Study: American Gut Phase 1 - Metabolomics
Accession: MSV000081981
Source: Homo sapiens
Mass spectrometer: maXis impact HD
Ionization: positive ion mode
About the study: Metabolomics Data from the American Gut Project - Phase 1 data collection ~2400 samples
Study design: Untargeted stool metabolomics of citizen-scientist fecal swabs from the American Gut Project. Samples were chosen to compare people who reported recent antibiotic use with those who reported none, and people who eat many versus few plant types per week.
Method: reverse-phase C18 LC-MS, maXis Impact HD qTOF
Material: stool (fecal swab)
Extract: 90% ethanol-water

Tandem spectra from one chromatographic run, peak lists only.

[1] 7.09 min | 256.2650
strong (>30%): 256.266
weak (<5%): 83.087 102.091 135.117 95.083 214.813 130.124 125.096 193.196 187.194 237.215 239.155 209.118 219.180

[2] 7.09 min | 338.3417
strong (>30%): 338.346 97.101 109.103 89.060 226.224 93.072 297.330
medium (5-30%): 303.232 192.990 192.183 139.110 181.162

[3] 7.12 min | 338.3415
strong (>30%): 338.344
medium (5-30%): 83.087 212.156 321.295 303.311 86.062 321.327 211.892 184.167 163.055 247.208 308.902 84.081 260.137 319.840 254.175 261.225 295.878 97.060 131.073 171.138 322.176

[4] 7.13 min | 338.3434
strong (>30%): 338.345
medium (5-30%): 184.168 321.321 89.993 93.064 322.266 83.090 219.202 307.896 91.056 212.124 79.057 296.298 309.904 188.096 302.769 97.103 322.308 302.069 336.226 115.130 320.333

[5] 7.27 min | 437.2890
strong (>30%): 437.290 98.983
medium (5-30%): 116.997 317.258 377.261 89.058 174.143 317.231 219.087 375.247 435.284 281.268 212.233 239.240 294.263
weak (<5%): 411.896 185.883 363.237 378.270 195.976 403.281 239.144

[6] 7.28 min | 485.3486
strong (>30%): 485.345
medium (5-30%): 203.060 227.043 125.096 305.248 109.106 265.217 314.273 227.204 228.200 290.133 312.310
weak (<5%): 127.115 407.314 269.165 483.301 147.112 409.341 81.054 263.241 326.159 424.316

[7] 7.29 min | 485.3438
strong (>30%): 485.345
medium (5-30%): 270.248 296.168 483.290 159.120 256.175 248.932 311.288 123.116 424.506 161.132 255.129 187.037 351.314
weak (<5%): 255.228 276.157 148.004 483.367 201.153 135.122 297.189 307.182

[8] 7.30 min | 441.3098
strong (>30%): 439.297 107.086 125.132 151.143 149.092 439.216 165.097 140.101 163.147 191.185 403.819 79.055 90.065 188.070 262.262 165.154 227.200 133.086 305.241 149.130 245.220 193.102

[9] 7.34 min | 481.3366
strong (>30%): 283.264
medium (5-30%): 133.087 89.060 284.268 479.330 177.114 221.138 239.240
weak (<5%): 269.247 87.041 313.270 111.075 149.123 306.188 285.268 279.075 141.156 155.096 86.104 166.090 195.127 243.150

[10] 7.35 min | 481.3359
strong (>30%): 283.264
medium (5-30%): 284.267 133.087 89.060 479.335 177.111
weak (<5%): 221.136 239.234 134.090 196.764 87.043 285.270 83.086 340.207 283.183 309.189 327.297

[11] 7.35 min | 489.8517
strong (>30%): 283.265
medium (5-30%): 284.269 488.294 171.139 81.071 133.089 103.041 177.114
weak (<5%): 239.235 89.063 377.208 109.098 333.192 487.279 265.165 221.143 363.173 255.229 423.184 487.355 123.109 129.128

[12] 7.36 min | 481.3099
strong (>30%): 481.309 283.265
medium (5-30%): 133.088 284.266 89.060 177.111
weak (<5%): 239.234 155.100 87.045 221.142 479.328 285.268 146.096 265.166 210.116 178.116

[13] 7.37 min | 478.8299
strong (>30%): 283.263
medium (5-30%): 89.061 284.267 133.087 177.112
weak (<5%): 85.103 87.045 239.242 95.086 221.138 375.203 470.291 254.147 175.097

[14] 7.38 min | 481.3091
strong (>30%): 481.308 283.264
medium (5-30%): 284.267 133.086 89.060
weak (<5%): 177.115 239.236 221.139 155.098 479.336 175.097 87.046 285.271 131.071 265.163 219.127 441.270 178.116

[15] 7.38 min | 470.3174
strong (>30%): 283.264
medium (5-30%): 284.267 470.314 89.059
weak (<5%): 232.128 239.241 85.102 240.235 467.786 221.227 87.045 351.203 81.072 127.150 133.086 188.070 254.146 283.219 95.089

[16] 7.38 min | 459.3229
strong (>30%): 283.264
medium (5-30%): 89.061 133.086 284.266 457.347 177.114 221.140 155.103 239.239
weak (<5%): 199.124 175.093 87.046 239.148 131.070

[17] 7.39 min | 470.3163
strong (>30%): 283.265
medium (5-30%): 284.268 470.318 239.234 133.087 85.103 89.060
weak (<5%): 81.072 334.194 210.115 124.126 219.127 221.134 303.142 143.106 467.868 309.199 395.775 465.904 123.121 237.954 333.194

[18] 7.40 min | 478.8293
strong (>30%): 283.265
medium (5-30%): 284.268 133.085 89.059 255.233
weak (<5%): 239.231 177.116 87.044 283.213 171.139 470.300 188.103 285.275 333.182 175.091

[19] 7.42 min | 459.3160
strong (>30%): 283.265
medium (5-30%): 284.270 89.061 133.087 457.348 177.111 221.143 95.086 285.285
weak (<5%): 87.044 239.236 139.077 284.224 171.139 199.127 435.287 97.103 448.804 178.114 329.221 81.068 149.080

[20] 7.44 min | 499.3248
strong (>30%): 499.325
medium (5-30%): 283.262
weak (<5%): 497.345 284.268 261.260 239.236 496.297 227.206 284.816 210.122 178.119 257.247 394.675 117.089 156.113 496.819 177.097 226.277 256.228 221.161 121.098 151.152

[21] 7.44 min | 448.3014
strong (>30%): 283.264 255.234
medium (5-30%): 284.267 171.137 89.063 166.095 239.235 109.103 377.219 122.056 217.195 429.029 285.272 222.198 87.047 133.085 189.090 240.155 249.041 371.231
weak (<5%): 210.117 221.138

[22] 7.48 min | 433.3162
strong (>30%): 255.232 98.983
medium (5-30%): 256.235 139.056 172.990 174.000 421.160 253.252 193.089 288.062 236.240 122.094 180.985 189.166 259.159 364.160 85.103 283.261

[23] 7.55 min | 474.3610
strong (>30%): 283.265
medium (5-30%): 133.084 284.269 292.746 349.257 137.011 310.271 97.103 111.101 115.057 217.135 471.316 109.102 283.221 85.103 221.142 286.274 87.047 142.034 309.265 247.244 471.929

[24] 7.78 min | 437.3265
strong (>30%): 437.322 98.985
medium (5-30%): 116.999 377.268
weak (<5%): 368.746 267.170 416.416 176.933 297.279 151.145 364.258 375.297 99.119 189.067 254.965 89.056 158.974 343.185 401.267 310.285 360.277 240.279

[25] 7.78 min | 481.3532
strong (>30%): 481.350
weak (<5%): 337.031 479.337 85.104 479.398 227.129 465.376 478.332 384.235 439.361 370.438 155.111 219.133 203.883 227.059 241.159 462.354 137.133 309.284 386.805 478.282 163.096

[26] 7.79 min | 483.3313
strong (>30%): 481.350
medium (5-30%): 483.331
weak (<5%): 481.270

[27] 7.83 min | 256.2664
strong (>30%): 256.264
medium (5-30%): 84.083 165.168

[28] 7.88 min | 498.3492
strong (>30%): 311.297 89.060
medium (5-30%): 312.298 498.351 133.088 177.113 313.296 495.820 155.099 265.159 153.091 221.133
weak (<5%): 175.096 495.333 87.044 495.496 203.125 446.202 495.205 311.188 199.125 199.169

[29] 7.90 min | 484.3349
strong (>30%): 311.297
medium (5-30%): 312.299 481.349 313.278 121.060 133.088 227.205
weak (<5%): 81.069 101.062 361.312 144.101 465.344 186.031 95.086 439.341 481.303 267.247 303.246 171.142 389.347 482.313 137.136

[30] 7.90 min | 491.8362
strong (>30%): 311.295
medium (5-30%): 133.085 89.060 297.278 199.168 312.300 298.282 171.139 283.262 87.046
weak (<5%): 131.074 311.256 227.201 228.200 91.078 313.295 166.098 99.079 230.014 97.098 439.810 86.103

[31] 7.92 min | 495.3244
strong (>30%): 495.324 311.295
medium (5-30%): 133.087 89.061 312.299 177.113 221.141
weak (<5%): 267.266 175.097 134.091 155.101 313.301 81.071 171.137 199.125

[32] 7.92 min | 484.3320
strong (>30%): 311.295
medium (5-30%): 312.298 267.270 166.087 89.060
weak (<5%): 463.249 173.157 239.154 115.073 163.103 287.146 307.170 482.266 111.120 211.036 229.205 247.168 254.170 313.269 468.349 109.103 85.102

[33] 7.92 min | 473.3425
strong (>30%): 311.295
medium (5-30%): 89.061 312.294 177.111 133.086 221.139 227.203
weak (<5%): 471.341 313.299 81.071 470.363 80.054 97.102 199.170 124.084 171.140 219.124 228.206 131.070 178.110

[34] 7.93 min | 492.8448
strong (>30%): 311.294
medium (5-30%): 312.299 89.060 133.087 177.113
weak (<5%): 297.279 221.145 265.163 267.272 298.281 85.101 484.845 227.198 199.177 313.294 111.115

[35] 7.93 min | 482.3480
strong (>30%): 311.296
medium (5-30%): 312.300 480.802 480.308 188.102 133.088
weak (<5%): 89.061 267.268 166.089 463.397 177.115 351.218 81.072 112.126 221.139 129.093 113.132 109.102

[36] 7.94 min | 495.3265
strong (>30%): 495.322 311.295
medium (5-30%): 133.087 89.061 312.300 177.113
weak (<5%): 221.139 267.266 87.044 155.100 313.304 199.125 178.114 109.102

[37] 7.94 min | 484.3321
strong (>30%): 311.296
medium (5-30%): 312.301 89.061 267.272
weak (<5%): 313.303 81.068 210.114 351.207 166.094 95.086 377.209 115.113 109.098 133.085 137.131 313.262 311.174 268.271 249.257 265.166

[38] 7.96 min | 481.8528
strong (>30%): 311.296
medium (5-30%): 312.301 463.405
weak (<5%): 89.061 115.113 83.083 210.115 480.302 133.088 464.426 478.798 309.280 109.100 221.086 233.173 267.277 199.127 394.816 124.080 276.149 421.234 173.154

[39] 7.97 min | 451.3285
strong (>30%): 311.294 312.298
medium (5-30%): 89.059 133.087 183.175 177.113 171.142 221.141 313.296 227.203 123.118 265.163 98.984 267.267 87.048 98.110 90.065
weak (<5%): 228.203 131.073 85.108 177.939 117.002

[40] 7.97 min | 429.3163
strong (>30%): 311.292
medium (5-30%): 89.061 87.043 313.300 312.302 133.091 171.141 164.104 415.223 90.057 199.122 102.064 165.096 427.300 271.804 276.152 85.105 227.203 199.168 267.269
weak (<5%): 415.258 81.070

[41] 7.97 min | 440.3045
strong (>30%): 267.271 312.309 311.298 251.010 133.090 227.218 421.384 132.039 207.952 166.091 364.714 98.102 376.303 87.042 95.089 83.087 266.222 352.290

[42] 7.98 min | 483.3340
strong (>30%): 483.327 311.295
medium (5-30%): 312.301 480.293 89.061 210.123 444.274 188.104 451.172 147.128 312.099 480.470 300.294
weak (<5%): 85.065 133.088 166.092 263.889 177.102 174.090 193.058 313.279 314.272

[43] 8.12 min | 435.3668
strong (>30%): 98.984
medium (5-30%): 312.304 116.993 433.291 267.177 235.196 314.311
weak (<5%): 216.994 95.084 412.422 182.960 313.301 219.204 283.254

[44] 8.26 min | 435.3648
strong (>30%): 98.984 311.296
medium (5-30%): 312.295 197.009 267.177 116.993 311.234 433.300
weak (<5%): 396.231 417.356 210.994 244.254 282.157 123.119 249.090 83.092 163.154 335.145 230.981 117.088 247.013 283.080

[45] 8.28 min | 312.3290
strong (>30%): 312.329
medium (5-30%): 264.254 270.288 255.241 85.102
weak (<5%): 310.301 268.309

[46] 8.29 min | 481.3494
strong (>30%): 481.347
medium (5-30%): 311.298 312.298 313.313 446.740 267.202 131.092 479.134
weak (<5%): 420.259 162.114 397.061 296.110 425.290 437.370

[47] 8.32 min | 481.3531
strong (>30%): 481.354
medium (5-30%): 311.294 479.263 284.271 205.116 87.045 172.124 101.099 404.197 459.302 233.820 197.047 418.346 123.119 284.176 339.291 371.178 421.362 478.417 119.087
weak (<5%): 419.320

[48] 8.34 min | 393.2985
strong (>30%): 393.295
medium (5-30%): 149.027
weak (<5%): 95.087 150.030 173.130 282.182 391.306 81.066 109.102 295.194 299.078 377.323

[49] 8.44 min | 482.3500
strong (>30%): 482.353 87.044 474.956 280.263
medium (5-30%): 410.319 407.173 197.118 228.206 312.291 101.060 423.308 173.115 242.877 313.273 367.196 480.480 467.257

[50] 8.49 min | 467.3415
strong (>30%): 467.335
medium (5-30%): 339.328 350.197 421.349 311.286 465.365 239.149 242.290 299.133 177.113 429.275 85.100 227.193 245.947 459.293 316.305 464.294 156.957 162.138 336.785 347.226
weak (<5%): 425.345

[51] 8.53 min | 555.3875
strong (>30%): 555.387
medium (5-30%): 535.462 553.404 133.088 552.482
weak (<5%): 117.090 535.519 175.129 291.216 128.833 85.103 251.884 318.267 312.295 313.315 553.639 298.247 174.135 227.197 534.513 128.073 215.128

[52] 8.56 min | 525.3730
strong (>30%): 525.377
medium (5-30%): 391.887 523.404 190.902 102.104 193.108 184.177 523.222 522.592
weak (<5%): 280.280 339.207 339.334 81.071 269.235 203.093 121.102 522.220 133.089 268.255 355.313 509.436 522.311

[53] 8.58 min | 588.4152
strong (>30%): 227.202 585.431 586.437
medium (5-30%): 586.051 228.203 558.010 585.908 339.336 163.152 133.084 175.100 319.137 221.144 283.262
weak (<5%): 282.244 203.160 177.108 99.080 285.301 557.877 87.049 311.287

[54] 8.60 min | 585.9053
strong (>30%): 227.201
medium (5-30%): 585.907 89.060 228.208 583.405 558.013 255.236 582.909 582.407 102.069 559.013 173.137 283.262 115.081 367.250
weak (<5%): 124.124 229.206 301.199 393.975 199.176 442.386 87.044

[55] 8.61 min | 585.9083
strong (>30%): 227.203
medium (5-30%): 585.908 558.017 228.204 199.173 255.235 215.131 345.353 583.405 133.088
weak (<5%): 583.920 115.114 260.168 311.294 178.116 177.112 483.837 582.894 582.394 289.954 475.995 163.114

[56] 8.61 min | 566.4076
strong (>30%): 227.201 228.205
medium (5-30%): 310.312 282.279 311.300 133.084 564.381 564.415 116.082 563.424 283.283 563.898 118.094 449.362 207.008 367.260 143.085 233.140 261.162 356.194 503.332 157.124

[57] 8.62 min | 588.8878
strong (>30%): 227.201 588.881
medium (5-30%): 117.091 558.025 586.422 255.230 310.309 586.044 585.438 585.910 133.089 587.050 115.113 228.200 586.358 308.264 586.908 581.775 585.947
weak (<5%): 174.153 87.047 103.040

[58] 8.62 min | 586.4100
strong (>30%): 227.201
medium (5-30%): 558.004 586.406 117.089 283.264 228.203 133.085 175.137 177.118 233.173 584.443 491.352 85.100
weak (<5%): 86.060 255.235 263.955 269.940 583.486 345.228 577.890 219.126 574.683

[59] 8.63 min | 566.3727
strong (>30%): 227.202 566.373
medium (5-30%): 228.205 282.278 310.309 311.311 159.069 563.377 265.255 563.899 291.217 563.304 111.865 233.171
weak (<5%): 299.314 221.142 505.200 546.265 93.068 517.453 177.098 199.164

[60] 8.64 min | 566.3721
strong (>30%): 566.374 227.203
medium (5-30%): 310.311 133.087 283.267 282.277 199.170 564.398 255.235 228.202 131.072
weak (<5%): 95.088 227.095 97.102 309.328 563.897 115.074 132.960 177.117 233.160 342.207 135.075

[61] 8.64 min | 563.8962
strong (>30%): 227.204
medium (5-30%): 310.313 563.898 561.332 299.311 228.211 177.114 562.331 323.219 282.280 281.292 283.261 86.108 200.963 204.115 311.290 157.104 312.295
weak (<5%): 176.136 183.186 265.255 85.109

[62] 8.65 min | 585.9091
strong (>30%): 227.201
medium (5-30%): 255.236 199.171 117.092 558.003 81.072 215.132 583.412 81.032 272.938 413.988 229.211 157.123 262.914 374.273 137.108 226.913 324.168 117.053 171.130 86.063 209.156

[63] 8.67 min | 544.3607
strong (>30%): 227.202 544.362
medium (5-30%): 541.406 542.406 271.223 375.208 117.092 89.064 85.103 541.365 542.518 199.163 533.869 228.207
weak (<5%): 506.425 541.848 133.080 237.141 513.870 175.154 240.240 183.172
